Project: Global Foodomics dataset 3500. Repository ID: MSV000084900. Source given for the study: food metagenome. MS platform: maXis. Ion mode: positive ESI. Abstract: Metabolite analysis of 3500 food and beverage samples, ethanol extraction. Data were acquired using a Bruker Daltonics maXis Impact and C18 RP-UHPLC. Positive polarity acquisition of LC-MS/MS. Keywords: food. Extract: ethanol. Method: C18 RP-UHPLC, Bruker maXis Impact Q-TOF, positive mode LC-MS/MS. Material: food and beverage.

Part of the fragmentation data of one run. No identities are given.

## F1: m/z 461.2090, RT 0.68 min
strong (>30%): 242.0995
medium (5-30%): 181.0719 243.1039
weak (<5%): 278.0624 403.1062 273.0503 182.0755 98.9197 280.0794 327.0618

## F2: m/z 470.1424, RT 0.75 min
strong (>30%): 181.0718 417.0931
medium (5-30%): 273.0498 289.1253 255.0394 138.0673 182.0733 403.1079 237.0292 405.1029

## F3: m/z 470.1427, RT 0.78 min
strong (>30%): 181.0722 417.0929
medium (5-30%): 273.0500 255.0402 138.0659 182.0747 289.1259 405.0995 237.0293 418.0975

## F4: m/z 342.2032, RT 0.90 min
strong (>30%): 163.1236
medium (5-30%): 171.1130 306.1846 135.0942

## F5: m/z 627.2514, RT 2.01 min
strong (>30%): 195.0877
medium (5-30%): 196.0904 624.0333
weak (<5%): 138.0658 625.0385 197.0936 542.0187 623.0351 195.0388 433.0898

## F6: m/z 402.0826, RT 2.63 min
strong (>30%): 147.0440 279.0488
medium (5-30%): 119.0481 124.0398 148.0468 280.0524
weak (<5%): 121.0256 106.0326

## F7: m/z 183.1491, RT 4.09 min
strong (>30%): 72.0823
medium (5-30%): 98.9847 122.0597 137.0816 138.0634 110.0600 181.0702

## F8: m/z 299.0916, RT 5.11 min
strong (>30%): 107.0494 193.0491
medium (5-30%): 299.0915 194.0535 192.0409 108.0524
weak (<5%): 286.0448 153.0158 136.0988 227.1563

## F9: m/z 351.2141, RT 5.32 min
strong (>30%): 351.2144
medium (5-30%): 349.1970 184.0746 156.0816 210.0928 305.1390 349.2492
weak (<5%): 189.1484

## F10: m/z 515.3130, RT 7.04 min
strong (>30%): 459.2474
medium (5-30%): 104.1076 313.2735 460.2515 146.9816 184.0748 86.0973
weak (<5%): 314.2760 415.2219 459.1801

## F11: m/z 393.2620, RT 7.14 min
strong (>30%): 393.2632
medium (5-30%): 148.0764 282.2820 165.0944

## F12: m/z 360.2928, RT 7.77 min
strong (>30%): 296.2950
medium (5-30%): 297.2985 105.0378
weak (<5%): 358.3723 122.0666 298.2993 95.0853 109.0942 163.0737 360.2943

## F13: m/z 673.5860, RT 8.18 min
strong (>30%): 348.2877 184.0736
medium (5-30%): 349.2900
weak (<5%): 350.2958

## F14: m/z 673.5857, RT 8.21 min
strong (>30%): 184.0744 348.2880
medium (5-30%): 349.2914 185.0759
weak (<5%): 367.2471 333.1535

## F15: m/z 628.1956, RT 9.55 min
strong (>30%): 355.0698 299.0622 223.0639 356.0710 285.0087
medium (5-30%): 359.0265 225.0444 300.0617 365.1031 281.0518

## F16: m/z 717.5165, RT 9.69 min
strong (>30%): 575.5037 576.5087
medium (5-30%): 599.4306 577.5071 505.3326 600.4253 365.1048 563.3759 447.2912 331.2099

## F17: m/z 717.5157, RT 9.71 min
strong (>30%): 575.5031 576.5065
medium (5-30%): 577.5099 365.1031 563.3737 313.2690 337.2777 447.2873 679.4573 117.0895

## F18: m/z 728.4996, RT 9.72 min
strong (>30%): 728.4980
medium (5-30%): 365.1063 389.2503

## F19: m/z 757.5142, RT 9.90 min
strong (>30%): 757.5196 184.0731
medium (5-30%): 451.3394 563.3755
weak (<5%): 452.3448 505.3386 679.4542 621.4098 365.0984

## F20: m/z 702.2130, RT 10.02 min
strong (>30%): 355.0697 299.0621 356.0703 359.0278 223.0639
medium (5-30%): 429.0878 285.0104 371.1012 365.1069 357.0682

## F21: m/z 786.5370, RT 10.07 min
strong (>30%): 184.0736 786.5421
medium (5-30%): 185.0774 783.5745 365.1093
weak (<5%): 784.5792 86.0954 621.4092 175.1317 737.5002

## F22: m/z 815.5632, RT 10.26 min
strong (>30%): 815.5588
medium (5-30%): 184.0733 365.1030 563.3802
weak (<5%): 679.4608 505.3366 621.4113 186.1256 389.2527 185.0768

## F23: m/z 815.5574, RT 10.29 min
strong (>30%): 815.5607
medium (5-30%): 184.0721 447.2938 505.3358
weak (<5%): 365.1036 389.2498 117.0925 563.3688 157.1038 679.4549

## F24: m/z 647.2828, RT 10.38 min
strong (>30%): 479.3739
medium (5-30%): 480.3751 365.1071 481.3774

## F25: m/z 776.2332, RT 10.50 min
strong (>30%): 355.0697 299.0610 356.0721 359.0276 223.0641 371.1021
medium (5-30%): 285.0107 429.0886 357.0677 300.0606

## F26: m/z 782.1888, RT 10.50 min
strong (>30%): 782.1860 184.0724
medium (5-30%): 223.0656 355.0723 357.0688 356.0704 300.0664 372.0995 360.0297 301.0595

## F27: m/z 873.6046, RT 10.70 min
strong (>30%): 873.6014
medium (5-30%): 575.5082 365.1057 505.3382
weak (<5%): 389.2482 447.2904 737.5079 190.9023 679.4637 621.4228

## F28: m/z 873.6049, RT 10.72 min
strong (>30%): 873.5996
medium (5-30%): 575.5052 365.0997
weak (<5%): 679.4574 680.4576 447.2922 389.2474 117.0932 331.2220

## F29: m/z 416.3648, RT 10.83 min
strong (>30%): 151.0759
medium (5-30%): 416.3635 191.1066 150.0672 152.0811 177.0913 123.0797
weak (<5%): 205.1206

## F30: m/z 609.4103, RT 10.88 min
strong (>30%): 609.4131
medium (5-30%): 282.2804 467.3026 203.0569 607.5258

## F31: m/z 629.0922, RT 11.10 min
strong (>30%): 629.0922
weak (<5%): 496.3279 621.4204 447.2876

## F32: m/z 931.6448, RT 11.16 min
strong (>30%): 931.6331
weak (<5%): 475.2920 117.0917 823.5378 765.4902 175.1333 737.5021 621.4164 803.5635 505.3375

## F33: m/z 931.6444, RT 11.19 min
strong (>30%): 591.3793 765.4888 649.4131 475.2798 928.6433 117.0921 533.3175 823.5455 679.4545 592.3819

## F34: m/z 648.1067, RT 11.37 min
strong (>30%): 648.1046
medium (5-30%): 535.4366
weak (<5%): 621.4222 365.1046 389.2617 438.2853 351.2219 447.3054 632.7599 645.4878

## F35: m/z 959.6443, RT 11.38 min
strong (>30%): 959.6377
medium (5-30%): 903.7435 649.4068 417.2455 957.1586
weak (<5%): 87.0453 707.4536 905.7676 957.6716 591.3718

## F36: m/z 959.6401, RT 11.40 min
strong (>30%): 959.6381
medium (5-30%): 957.6544 903.7468 417.2509
weak (<5%): 649.4152 591.3706 823.5345 533.3329 650.4213 905.7797

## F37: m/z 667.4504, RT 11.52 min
strong (>30%): 667.4519
medium (5-30%): 389.2509 283.2674 311.2943

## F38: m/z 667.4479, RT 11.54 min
strong (>30%): 667.4485
medium (5-30%): 311.3041 438.2849

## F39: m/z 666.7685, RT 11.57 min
strong (>30%): 666.7700
medium (5-30%): 651.4316 409.2715 365.1051 417.2453 652.1005 447.2896 663.4644 438.2821

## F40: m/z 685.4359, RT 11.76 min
strong (>30%): 685.4361

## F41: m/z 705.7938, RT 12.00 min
strong (>30%): 705.8004 641.5129
medium (5-30%): 642.5096 703.5458 690.4739 690.1319 591.3774 510.8382 551.3240 417.2445

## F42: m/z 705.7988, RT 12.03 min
strong (>30%): 705.7979
medium (5-30%): 641.5093 690.4595 690.1205 690.7977
weak (<5%): 703.5572 642.5181 495.2711

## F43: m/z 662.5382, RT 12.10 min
strong (>30%): 662.5427 439.3794 461.3600
medium (5-30%): 183.1781 462.3653 495.4428

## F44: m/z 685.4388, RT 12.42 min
strong (>30%): 685.4362
medium (5-30%): 683.4391

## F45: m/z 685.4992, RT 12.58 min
strong (>30%): 617.5126 618.5148
medium (5-30%): 619.5173 682.5619
weak (<5%): 683.4333
